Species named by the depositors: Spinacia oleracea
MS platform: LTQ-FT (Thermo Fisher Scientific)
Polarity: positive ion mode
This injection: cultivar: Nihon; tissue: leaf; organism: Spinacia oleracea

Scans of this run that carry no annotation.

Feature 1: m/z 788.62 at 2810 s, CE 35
313.11 <14.8>
504.37 <100.0>
506.42 <46.9>
524.44 <17.9>
543.34 <27.7>
603.72 <21.2>
605.48 <33.4>
676.20 <16.1>
690.51 <13.7>
694.79 <16.9>

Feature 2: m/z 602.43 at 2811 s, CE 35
221.09 <34.7>
222.14 <11.7>
301.27 <11.4>
491.42 <16.2>
509.50 <14.1>
510.40 <13.4>
565.37 <13.5>
566.41 <17.5>
583.33 <61.7>
584.35 <100.0>

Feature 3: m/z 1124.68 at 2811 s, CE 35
864.52 <4.3>
994.50 <5.7>
995.52 <8.1>
1038.62 <6.6>
1065.49 <63.1>
1066.54 <100.0>
1067.66 <8.1>
1096.53 <4.6>
1105.56 <13.5>
1106.55 <25.5>

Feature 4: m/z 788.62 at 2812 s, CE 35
503.54 <7.2>
504.36 <100.0>
506.42 <32.2>
522.14 <9.6>
524.35 <21.0>
603.19 <18.7>
603.99 <5.1>
605.37 <10.7>
675.26 <5.7>
770.31 <15.1>

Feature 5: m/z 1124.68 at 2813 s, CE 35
863.42 <4.0>
994.59 <8.0>
995.57 <8.6>
1037.57 <4.9>
1038.59 <6.5>
1065.56 <90.1>
1066.53 <100.0>
1067.63 <4.4>
1105.59 <21.2>
1106.60 <25.6>

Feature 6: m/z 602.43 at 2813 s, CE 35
221.21 <29.3>
286.22 <9.9>
287.25 <13.9>
393.34 <10.9>
491.30 <15.5>
492.28 <20.8>
509.37 <16.6>
565.43 <15.4>
583.26 <70.8>
584.38 <100.0>

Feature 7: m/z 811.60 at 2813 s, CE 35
666.24 <23.1>
667.14 <4.8>
680.16 <68.0>
680.94 <25.8>
722.96 <25.4>
728.00 <6.4>
736.76 <100.0>
737.44 <29.3>
788.37 <14.1>
793.86 <10.4>

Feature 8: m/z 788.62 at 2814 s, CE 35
504.36 <96.1>
506.57 <44.0>
524.14 <100.0>
568.49 <14.4>
597.47 <11.9>
603.36 <16.6>
656.53 <10.6>
692.62 <9.7>
694.66 <7.1>
731.35 <12.6>

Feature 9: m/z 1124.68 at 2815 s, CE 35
863.41 <3.7>
864.52 <3.6>
994.54 <6.8>
995.51 <8.6>
1038.53 <6.0>
1065.54 <62.5>
1066.55 <100.0>
1067.48 <7.6>
1105.63 <16.5>
1106.62 <27.9>

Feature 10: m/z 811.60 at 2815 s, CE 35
666.45 <21.3>
680.23 <68.9>
680.96 <19.9>
722.99 <25.7>
728.06 <6.9>
736.32 <14.6>
736.96 <100.0>
737.86 <10.3>
788.41 <19.8>
793.98 <8.1>

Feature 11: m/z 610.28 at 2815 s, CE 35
195.10 <17.1>
365.23 <12.8>
368.23 <9.3>
397.21 <94.9>
398.22 <23.1>
436.29 <9.3>
448.13 <100.0>
449.17 <22.6>
577.21 <21.7>
578.22 <8.0>

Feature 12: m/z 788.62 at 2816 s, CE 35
389.24 <10.1>
504.42 <69.5>
506.45 <100.0>
524.58 <95.4>
534.31 <29.0>
602.98 <25.0>
605.07 <11.4>
612.49 <29.7>
676.52 <13.9>
771.26 <16.4>

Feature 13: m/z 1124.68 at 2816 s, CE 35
863.52 <4.0>
994.57 <8.4>
995.54 <7.7>
1037.55 <4.6>
1038.52 <5.8>
1065.55 <100.0>
1066.55 <87.7>
1095.53 <3.3>
1105.55 <22.3>
1106.59 <22.8>

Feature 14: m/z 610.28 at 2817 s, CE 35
195.09 <17.6>
365.19 <13.8>
368.22 <9.5>
397.24 <92.8>
398.25 <24.1>
436.13 <12.3>
448.18 <100.0>
449.16 <23.4>
577.19 <19.8>
578.30 <8.6>

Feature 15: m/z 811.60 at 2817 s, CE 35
666.27 <19.0>
679.80 <12.3>
680.58 <62.2>
722.81 <16.5>
727.98 <7.6>
736.91 <100.0>
737.94 <8.5>
788.26 <11.4>
788.99 <9.4>
793.54 <8.7>

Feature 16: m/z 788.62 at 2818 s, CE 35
503.84 <24.3>
504.48 <73.4>
506.31 <100.0>
524.15 <75.2>
524.76 <24.6>
603.48 <23.8>
605.56 <37.2>
694.32 <24.1>
732.16 <25.1>
752.54 <17.7>

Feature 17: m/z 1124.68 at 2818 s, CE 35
863.49 <4.0>
994.55 <7.1>
995.54 <8.8>
1037.59 <4.4>
1038.60 <6.5>
1065.59 <80.3>
1066.57 <100.0>
1067.58 <5.9>
1105.58 <19.3>
1106.62 <26.4>

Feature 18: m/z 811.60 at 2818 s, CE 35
666.20 <23.4>
666.94 <6.8>
680.19 <80.9>
681.10 <15.1>
723.01 <21.0>
727.97 <6.6>
736.75 <100.0>
737.43 <23.9>
788.40 <13.9>
793.93 <10.8>

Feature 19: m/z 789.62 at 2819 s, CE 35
445.31 <9.6>
504.29 <100.0>
505.77 <15.7>
506.63 <8.2>
507.31 <22.2>
524.34 <50.5>
525.31 <11.7>
605.68 <65.5>
658.78 <13.0>
767.06 <15.8>

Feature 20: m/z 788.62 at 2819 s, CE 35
419.13 <22.5>
504.28 <100.0>
506.27 <37.9>
522.29 <30.8>
524.41 <39.8>
603.11 <16.9>
603.73 <23.2>
605.67 <26.8>
736.27 <18.2>
771.20 <36.8>

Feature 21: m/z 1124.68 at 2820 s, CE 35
864.38 <3.3>
994.77 <4.4>
995.67 <5.7>
1037.80 <3.1>
1038.66 <5.5>
1065.52 <31.6>
1066.57 <100.0>
1067.68 <9.0>
1105.57 <6.9>
1106.57 <30.4>

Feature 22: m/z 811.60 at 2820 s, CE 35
666.14 <19.6>
666.84 <8.9>
680.20 <77.5>
681.05 <23.2>
722.68 <12.8>
736.74 <100.0>
737.47 <31.3>
788.25 <15.3>
788.98 <14.4>
793.38 <10.1>

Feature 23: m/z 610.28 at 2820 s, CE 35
195.16 <16.1>
365.22 <13.8>
368.16 <11.1>
397.22 <87.0>
398.31 <25.6>
436.13 <12.1>
448.18 <100.0>
449.16 <22.7>
577.21 <24.8>
578.24 <9.8>

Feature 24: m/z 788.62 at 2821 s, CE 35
504.29 <100.0>
506.31 <32.4>
522.09 <9.3>
524.30 <78.2>
544.19 <9.9>
603.40 <12.3>
605.50 <14.9>
646.69 <14.8>
647.38 <9.5>
679.89 <9.4>

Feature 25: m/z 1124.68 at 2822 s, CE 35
864.52 <4.6>
994.55 <5.2>
995.57 <8.8>
1038.56 <6.3>
1065.75 <56.6>
1066.60 <100.0>
1067.70 <6.4>
1096.57 <3.6>
1105.63 <11.9>
1106.60 <26.5>

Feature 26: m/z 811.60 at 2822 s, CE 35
666.17 <15.8>
666.83 <4.9>
680.21 <58.7>
681.06 <15.6>
722.92 <15.8>
728.21 <5.7>
736.30 <11.2>
737.02 <100.0>
788.47 <15.6>
793.76 <5.0>

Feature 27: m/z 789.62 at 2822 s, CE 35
264.86 <5.9>
504.33 <34.1>
505.53 <12.1>
506.49 <35.0>
507.21 <15.4>
524.32 <100.0>
525.46 <15.2>
554.03 <8.4>
618.61 <6.1>
743.26 <6.9>

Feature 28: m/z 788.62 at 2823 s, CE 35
504.49 <80.7>
506.24 <14.7>
521.53 <18.1>
522.28 <53.5>
524.25 <100.0>
531.39 <15.7>
603.77 <50.3>
605.36 <16.7>
675.55 <34.5>
687.78 <9.7>

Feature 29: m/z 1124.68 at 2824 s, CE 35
864.42 <3.7>
994.54 <5.9>
995.54 <8.6>
1037.58 <4.1>
1038.55 <6.3>
1065.53 <68.3>
1066.56 <100.0>
1067.57 <4.9>
1105.56 <14.5>
1106.54 <24.4>

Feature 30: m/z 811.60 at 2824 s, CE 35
666.20 <19.3>
680.22 <55.2>
680.99 <14.2>
722.78 <12.6>
723.46 <5.8>
728.07 <6.5>
736.87 <100.0>
737.91 <6.3>
788.35 <12.7>
793.56 <9.2>

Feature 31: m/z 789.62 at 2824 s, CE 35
495.11 <13.2>
504.42 <100.0>
506.37 <79.1>
507.42 <28.3>
522.28 <40.1>
524.31 <61.7>
525.36 <12.3>
605.16 <11.6>
770.74 <16.9>
773.63 <9.2>

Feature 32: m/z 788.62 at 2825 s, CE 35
287.27 <13.6>
504.38 <100.0>
506.41 <28.4>
524.38 <61.6>
532.24 <9.6>
577.43 <9.9>
586.95 <13.9>
601.10 <9.6>
736.50 <40.6>
771.34 <25.9>

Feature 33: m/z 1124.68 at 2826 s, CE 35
864.50 <4.5>
994.58 <4.0>
995.52 <10.2>
1038.54 <8.1>
1065.77 <55.6>
1066.60 <100.0>
1067.60 <7.3>
1096.58 <4.3>
1105.58 <7.1>
1106.57 <29.3>

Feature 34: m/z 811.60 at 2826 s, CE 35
666.26 <24.9>
667.05 <5.0>
680.15 <54.1>
680.88 <19.5>
722.75 <13.3>
723.45 <6.1>
736.89 <100.0>
737.97 <5.7>
788.34 <11.6>
793.69 <7.7>

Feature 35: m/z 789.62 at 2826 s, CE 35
411.23 <13.9>
504.31 <100.0>
506.39 <38.7>
507.38 <8.1>
522.45 <12.4>
524.28 <64.5>
525.65 <7.2>
603.46 <8.0>
732.65 <7.9>
770.28 <6.7>

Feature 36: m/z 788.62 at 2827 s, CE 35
502.33 <11.5>
504.33 <97.4>
506.52 <38.7>
524.34 <100.0>
539.91 <8.3>
595.77 <15.9>
603.38 <27.5>
605.69 <15.5>
737.25 <14.4>
769.56 <8.7>

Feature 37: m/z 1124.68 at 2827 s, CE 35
863.41 <4.9>
994.58 <9.6>
995.59 <8.0>
1037.58 <5.1>
1038.61 <6.0>
1065.52 <92.7>
1066.54 <100.0>
1067.53 <3.9>
1105.56 <21.2>
1106.57 <26.5>

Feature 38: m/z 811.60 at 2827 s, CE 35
666.45 <23.0>
679.68 <13.5>
680.45 <58.8>
681.37 <7.6>
722.78 <15.9>
728.13 <8.8>
736.76 <100.0>
737.47 <28.7>
788.33 <9.4>
793.52 <9.3>

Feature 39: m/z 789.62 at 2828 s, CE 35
504.45 <68.4>
506.25 <55.6>
507.23 <25.0>
524.43 <100.0>
591.38 <15.0>
604.70 <20.5>
606.48 <18.9>
737.52 <15.1>
758.27 <14.2>
773.06 <16.1>

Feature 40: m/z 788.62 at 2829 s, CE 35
504.44 <100.0>
506.50 <30.3>
524.23 <46.3>
603.59 <26.8>
645.41 <5.4>
646.58 <8.4>
649.22 <5.7>
657.23 <5.4>
744.53 <8.6>
770.68 <7.0>

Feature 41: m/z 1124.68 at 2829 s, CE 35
864.48 <4.0>
994.45 <3.1>
995.56 <9.1>
1038.55 <6.7>
1065.67 <36.4>
1066.59 <100.0>
1067.62 <8.2>
1105.70 <8.5>
1106.60 <27.8>
1107.63 <3.1>

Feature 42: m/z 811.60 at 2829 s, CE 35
665.65 <6.7>
666.46 <20.0>
680.17 <61.9>
680.93 <22.9>
722.93 <22.2>
728.04 <7.4>
736.72 <100.0>
737.49 <32.1>
788.29 <13.8>
793.60 <8.4>

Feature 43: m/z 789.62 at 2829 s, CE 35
504.35 <100.0>
505.28 <12.1>
506.25 <51.5>
507.43 <15.9>
524.26 <72.0>
525.46 <18.9>
603.35 <11.8>
605.41 <22.1>
643.08 <13.4>
665.60 <13.2>

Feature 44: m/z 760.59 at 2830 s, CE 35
370.31 <5.5>
457.12 <4.7>
478.42 <10.7>
496.41 <14.1>
504.29 <15.6>
577.45 <8.3>
618.72 <21.2>
619.48 <100.0>
667.97 <4.5>
717.08 <4.9>

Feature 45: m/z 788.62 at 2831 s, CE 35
504.40 <73.8>
506.63 <52.3>
522.11 <18.8>
524.45 <100.0>
548.30 <16.8>
593.97 <10.5>
603.67 <19.3>
605.31 <30.0>
727.49 <20.1>
769.64 <9.8>

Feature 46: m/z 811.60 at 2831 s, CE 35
666.19 <26.6>
667.05 <6.7>
680.15 <70.8>
680.94 <28.0>
722.76 <20.9>
727.96 <11.2>
736.72 <100.0>
737.33 <37.7>
788.63 <22.2>
793.47 <7.4>

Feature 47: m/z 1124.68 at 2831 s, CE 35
864.41 <4.0>
994.49 <4.8>
995.54 <7.9>
1037.70 <4.7>
1038.60 <5.0>
1065.51 <51.1>
1066.53 <100.0>
1067.51 <7.7>
1105.55 <12.4>
1106.54 <29.0>

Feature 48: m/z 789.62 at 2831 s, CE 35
290.44 <25.7>
353.52 <58.1>
504.43 <70.5>
505.42 <32.1>
506.41 <79.1>
507.46 <52.5>
522.60 <19.5>
524.30 <100.0>
605.72 <30.2>
747.30 <45.5>

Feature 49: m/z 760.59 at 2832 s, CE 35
478.41 <26.9>
496.60 <9.4>
504.23 <27.8>
522.21 <5.1>
553.69 <6.1>
577.78 <4.7>
619.39 <100.0>
717.22 <9.0>
729.38 <3.6>
742.03 <5.0>

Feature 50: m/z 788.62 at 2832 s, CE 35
447.16 <21.1>
504.19 <72.3>
506.35 <100.0>
524.43 <89.0>
574.35 <20.0>
576.55 <28.4>
605.62 <36.2>
732.23 <31.9>
753.73 <27.1>
770.47 <48.9>

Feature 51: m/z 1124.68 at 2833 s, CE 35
864.44 <3.8>
994.57 <4.5>
995.58 <8.9>
1038.66 <5.2>
1065.50 <38.8>
1066.52 <100.0>
1067.62 <6.1>
1096.59 <3.7>
1105.56 <9.8>
1106.52 <23.8>

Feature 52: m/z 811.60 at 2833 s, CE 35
666.25 <22.9>
680.20 <79.3>
680.98 <18.2>
722.75 <18.8>
728.02 <9.9>
736.68 <100.0>
737.49 <37.0>
788.28 <13.4>
788.97 <14.1>
793.72 <10.8>

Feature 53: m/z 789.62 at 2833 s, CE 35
504.27 <55.0>
506.35 <51.2>
507.26 <15.6>
522.15 <10.9>
524.19 <100.0>
525.28 <12.5>
605.69 <8.1>
680.12 <8.6>
753.39 <11.2>
770.82 <15.5>

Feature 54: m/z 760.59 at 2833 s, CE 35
283.26 <14.4>
439.51 <12.3>
457.29 <8.8>
478.31 <16.8>
496.49 <34.8>
504.71 <11.7>
577.24 <10.7>
605.27 <7.4>
619.42 <100.0>
717.37 <31.4>

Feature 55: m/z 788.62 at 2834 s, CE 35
439.24 <10.8>
479.17 <32.1>
503.64 <17.0>
504.40 <83.6>
506.45 <60.8>
524.46 <100.0>
603.41 <26.1>
605.63 <23.3>
675.73 <9.9>
680.67 <9.8>

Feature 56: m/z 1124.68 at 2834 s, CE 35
864.49 <3.9>
994.54 <7.2>
995.53 <8.1>
1038.61 <7.4>
1065.51 <72.6>
1066.51 <100.0>
1067.56 <6.2>
1096.63 <4.2>
1105.60 <18.2>
1106.58 <26.0>

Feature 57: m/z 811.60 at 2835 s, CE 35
665.99 <7.8>
666.60 <14.7>
680.17 <56.1>
680.95 <15.8>
722.77 <13.0>
723.46 <6.7>
736.88 <100.0>
737.90 <6.6>
788.48 <15.9>
794.05 <7.0>

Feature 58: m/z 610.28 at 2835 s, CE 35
195.11 <21.6>
365.25 <14.2>
368.16 <12.9>
397.23 <96.9>
398.23 <28.0>
436.03 <14.7>
448.15 <100.0>
449.14 <24.4>
577.22 <25.5>
578.29 <10.5>

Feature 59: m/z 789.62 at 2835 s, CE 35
504.32 <80.5>
505.36 <46.8>
506.24 <59.4>
507.17 <21.8>
524.24 <100.0>
525.26 <36.2>
605.23 <24.4>
736.60 <20.3>
769.70 <19.9>
771.40 <20.9>

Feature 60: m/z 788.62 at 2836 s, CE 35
504.36 <100.0>
506.43 <66.9>
524.05 <27.4>
524.66 <19.2>
547.91 <16.0>
574.90 <14.1>
603.37 <14.8>
732.61 <14.8>
736.19 <12.8>
743.07 <14.7>

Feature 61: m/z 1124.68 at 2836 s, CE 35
864.45 <3.8>
994.56 <2.8>
995.58 <9.1>
1038.55 <6.5>
1065.73 <31.0>
1066.58 <100.0>
1067.56 <8.2>
1096.48 <2.7>
1105.63 <4.6>
1106.60 <28.2>

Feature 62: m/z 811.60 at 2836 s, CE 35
666.49 <23.5>
680.17 <71.7>
681.03 <21.6>
723.00 <18.8>
728.06 <7.7>
736.73 <100.0>
737.49 <26.2>
788.27 <16.9>
789.02 <7.1>
793.62 <10.8>

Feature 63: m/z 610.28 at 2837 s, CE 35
195.13 <15.1>
365.21 <13.6>
368.18 <13.0>
397.24 <90.4>
398.24 <24.1>
436.05 <11.8>
448.18 <100.0>
449.17 <23.4>
577.18 <20.8>
578.19 <8.9>

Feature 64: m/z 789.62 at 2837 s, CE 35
504.39 <90.2>
505.36 <51.2>
506.41 <45.3>
507.51 <25.3>
524.40 <100.0>
525.13 <67.0>
547.88 <34.9>
605.48 <39.6>
606.39 <18.8>
658.30 <14.8>

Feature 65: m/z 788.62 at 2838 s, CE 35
309.27 <8.7>
504.40 <100.0>
506.56 <17.4>
522.14 <25.4>
524.47 <57.8>
548.33 <20.2>
605.53 <15.6>
679.68 <54.3>
694.26 <18.3>
741.74 <13.1>

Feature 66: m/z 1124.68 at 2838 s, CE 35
864.45 <3.7>
994.58 <5.0>
995.56 <8.3>
1038.52 <6.4>
1065.58 <53.2>
1066.54 <100.0>
1067.66 <5.9>
1096.64 <3.7>
1105.56 <11.6>
1106.57 <26.4>

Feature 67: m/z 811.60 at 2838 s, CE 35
666.10 <21.0>
666.83 <8.6>
680.25 <80.8>
681.31 <13.0>
722.72 <15.2>
736.80 <100.0>
737.46 <33.0>
788.20 <14.4>
788.85 <8.1>
793.48 <10.9>

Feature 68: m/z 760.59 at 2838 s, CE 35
457.27 <11.2>
496.41 <27.9>
504.40 <41.5>
577.44 <13.1>
618.73 <23.3>
619.47 <100.0>
620.14 <8.4>
686.91 <14.3>
717.36 <28.6>
742.49 <9.4>

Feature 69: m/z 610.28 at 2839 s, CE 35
195.20 <15.8>
236.19 <8.6>
365.27 <13.0>
368.27 <10.2>
397.22 <99.0>
398.32 <22.2>
436.09 <13.1>
448.14 <100.0>
449.17 <21.2>
577.19 <21.7>

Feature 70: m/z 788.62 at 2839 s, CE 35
257.98 <26.4>
265.73 <13.3>
323.06 <12.8>
504.36 <100.0>
506.30 <84.9>
524.24 <93.9>
603.35 <15.7>
654.95 <14.1>
770.46 <14.2>
771.35 <18.1>

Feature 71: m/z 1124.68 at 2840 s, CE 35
863.50 <4.2>
994.56 <9.9>
995.58 <8.3>
1037.53 <5.1>
1038.59 <6.9>
1065.56 <100.0>
1066.57 <98.0>
1067.54 <4.7>
1105.57 <24.0>
1106.56 <26.0>

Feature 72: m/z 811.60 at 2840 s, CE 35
666.21 <23.2>
680.19 <72.6>
680.82 <23.7>
722.95 <27.0>
728.01 <10.5>
736.69 <100.0>
737.44 <36.0>
788.27 <15.4>
788.94 <7.8>
793.70 <14.2>

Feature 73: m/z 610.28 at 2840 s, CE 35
195.14 <19.4>
236.17 <9.7>
365.20 <14.9>
368.21 <12.6>
397.20 <92.1>
398.19 <24.6>
436.13 <14.5>
448.21 <100.0>
449.26 <22.7>
577.22 <23.1>

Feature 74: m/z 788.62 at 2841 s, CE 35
441.27 <22.9>
444.72 <17.0>
502.37 <22.0>
504.38 <77.6>
506.49 <41.7>
522.13 <15.7>
524.43 <100.0>
547.83 <45.8>
603.46 <37.3>
605.64 <46.8>

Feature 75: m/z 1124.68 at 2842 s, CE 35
864.44 <3.1>
994.50 <4.1>
995.53 <8.7>
1038.51 <5.7>
1065.56 <37.0>
1066.55 <100.0>
1067.53 <5.5>
1096.61 <3.9>
1105.78 <9.4>
1106.62 <24.2>

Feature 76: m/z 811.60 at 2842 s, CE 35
666.34 <31.2>
679.91 <31.1>
680.53 <65.0>
681.46 <7.1>
722.76 <20.8>
723.55 <7.7>
736.75 <100.0>
737.48 <34.6>
788.39 <21.7>
794.01 <9.9>

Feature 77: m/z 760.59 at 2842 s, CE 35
326.28 <8.7>
478.28 <14.7>
496.34 <32.0>
504.45 <11.0>
603.98 <9.7>
618.36 <15.2>
619.44 <100.0>
644.35 <5.7>
673.44 <6.7>
717.38 <19.8>

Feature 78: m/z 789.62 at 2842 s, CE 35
339.01 <23.1>
354.26 <41.6>
504.37 <40.8>
506.62 <91.4>
507.44 <69.0>
524.55 <53.3>
525.53 <61.3>
571.56 <23.4>
724.68 <100.0>
772.69 <29.6>

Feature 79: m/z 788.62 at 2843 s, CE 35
448.19 <8.8>
478.31 <14.0>
491.10 <17.9>
504.32 <100.0>
506.41 <46.0>
524.28 <27.0>
603.36 <78.5>
613.33 <14.7>
737.88 <7.7>
770.46 <33.2>

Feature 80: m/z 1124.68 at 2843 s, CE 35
864.41 <3.6>
994.51 <3.7>
995.61 <8.6>
1038.57 <6.0>
1065.55 <33.1>
1066.54 <100.0>
1067.52 <5.7>
1096.68 <3.4>
1105.58 <6.6>
1106.60 <25.8>

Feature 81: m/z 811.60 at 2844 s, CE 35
666.32 <30.8>
679.77 <15.2>
680.47 <64.1>
722.69 <19.3>
723.42 <8.7>
728.02 <12.2>
736.73 <100.0>
737.42 <38.1>
788.50 <21.2>
794.08 <8.8>

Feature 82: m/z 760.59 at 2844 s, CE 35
243.09 <6.1>
419.28 <5.7>
478.61 <4.9>
504.36 <13.6>
554.33 <4.4>
617.08 <5.5>
619.39 <100.0>
620.02 <6.1>
645.33 <7.1>
717.32 <13.4>

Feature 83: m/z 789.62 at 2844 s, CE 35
421.54 <28.3>
504.43 <100.0>
505.41 <17.7>
506.59 <48.2>
507.32 <19.9>
522.42 <23.8>
523.58 <20.5>
524.42 <61.6>
525.66 <16.0>
606.46 <30.9>

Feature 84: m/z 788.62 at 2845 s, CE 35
318.30 <10.2>
493.26 <8.8>
504.34 <75.0>
506.72 <9.5>
507.43 <8.3>
524.37 <100.0>
603.50 <44.1>
604.99 <10.3>
646.09 <20.1>
694.62 <27.3>

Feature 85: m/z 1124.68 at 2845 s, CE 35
863.34 <3.8>
994.56 <7.6>
995.52 <7.7>
1038.59 <5.7>
1065.52 <69.8>
1066.56 <100.0>
1067.62 <5.2>
1096.53 <3.8>
1105.57 <18.2>
1106.58 <26.1>

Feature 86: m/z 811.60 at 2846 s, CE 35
665.79 <5.5>
666.53 <19.5>
680.22 <63.8>
680.98 <18.7>
722.80 <13.5>
736.87 <100.0>
737.80 <5.9>
788.19 <11.9>
788.96 <6.8>
793.49 <7.7>

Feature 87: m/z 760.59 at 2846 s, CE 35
437.36 <5.6>
483.28 <4.2>
496.40 <16.1>
504.46 <15.9>
522.27 <14.9>
577.35 <5.7>
618.95 <14.9>
619.56 <100.0>
647.31 <8.8>
717.27 <6.8>

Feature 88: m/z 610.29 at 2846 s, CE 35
195.13 <17.2>
236.17 <8.7>
365.23 <13.4>
368.23 <11.2>
397.24 <92.8>
398.24 <24.8>
436.22 <11.4>
448.17 <100.0>
449.16 <24.6>
577.22 <23.1>

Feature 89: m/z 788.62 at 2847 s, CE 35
306.60 <11.3>
369.04 <16.6>
443.43 <18.6>
504.33 <100.0>
506.36 <55.2>
524.44 <45.3>
603.31 <34.6>
660.39 <18.8>
734.38 <8.0>
771.49 <14.5>

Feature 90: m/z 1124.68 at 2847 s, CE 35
864.42 <3.2>
994.50 <4.5>
995.56 <10.8>
1038.57 <6.6>
1065.64 <45.0>
1066.57 <100.0>
1067.55 <8.9>
1096.60 <4.8>
1105.66 <7.6>
1106.63 <29.7>

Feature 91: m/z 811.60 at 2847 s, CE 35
666.23 <29.6>
666.88 <7.7>
680.19 <65.9>
680.84 <21.3>
722.98 <28.8>
736.73 <100.0>
737.52 <40.3>
788.25 <13.0>
789.02 <9.5>
793.77 <12.1>

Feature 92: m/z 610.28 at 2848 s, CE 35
195.10 <18.8>
365.23 <12.7>
368.16 <10.9>
397.23 <97.5>
398.32 <23.5>
436.05 <14.5>
448.18 <100.0>
449.21 <22.9>
577.22 <22.9>
578.33 <9.4>

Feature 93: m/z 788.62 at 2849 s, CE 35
504.25 <52.9>
506.36 <31.6>
524.34 <100.0>
532.30 <33.6>
603.53 <48.4>
654.06 <16.2>
722.93 <19.4>
724.49 <16.6>
743.69 <24.7>
771.26 <28.4>

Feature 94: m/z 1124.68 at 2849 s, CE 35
864.56 <3.0>
994.41 <3.6>
995.51 <8.2>
1038.51 <6.0>
1065.53 <35.4>
1066.57 <100.0>
1067.62 <6.1>
1096.65 <3.5>
1105.73 <9.3>
1106.64 <20.7>

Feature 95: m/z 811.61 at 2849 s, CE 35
665.83 <6.7>
666.54 <22.7>
680.19 <69.7>
680.93 <30.3>
722.95 <25.0>
727.76 <7.8>
736.77 <100.0>
737.49 <35.7>
788.40 <21.3>
793.66 <14.3>

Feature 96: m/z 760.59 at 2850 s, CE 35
426.05 <7.4>
439.28 <9.1>
478.52 <9.3>
496.25 <8.1>
504.63 <13.0>
575.50 <8.3>
618.68 <10.4>
619.53 <100.0>
717.22 <6.7>
743.25 <7.9>

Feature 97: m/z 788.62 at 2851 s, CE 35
276.26 <28.2>
499.34 <33.5>
504.25 <65.1>
506.27 <58.0>
522.13 <26.5>
524.36 <100.0>
602.44 <21.4>
605.50 <28.9>
654.52 <18.6>
770.26 <22.9>

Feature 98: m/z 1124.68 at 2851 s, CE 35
864.49 <3.2>
994.56 <4.7>
995.56 <8.7>
1037.64 <3.2>
1038.62 <6.0>
1065.57 <49.5>
1066.55 <100.0>
1067.56 <4.7>
1105.59 <11.4>
1106.57 <28.0>

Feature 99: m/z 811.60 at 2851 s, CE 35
666.15 <17.7>
666.91 <8.2>
680.22 <61.0>
681.05 <15.8>
722.73 <15.3>
723.45 <5.0>
736.87 <100.0>
737.86 <8.3>
788.48 <16.2>
794.04 <8.1>

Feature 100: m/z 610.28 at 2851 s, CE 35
195.12 <17.3>
236.14 <9.0>
365.16 <12.7>
368.19 <10.9>
397.19 <99.8>
398.19 <23.5>
436.10 <14.9>
448.22 <100.0>
449.20 <22.2>
577.23 <23.4>
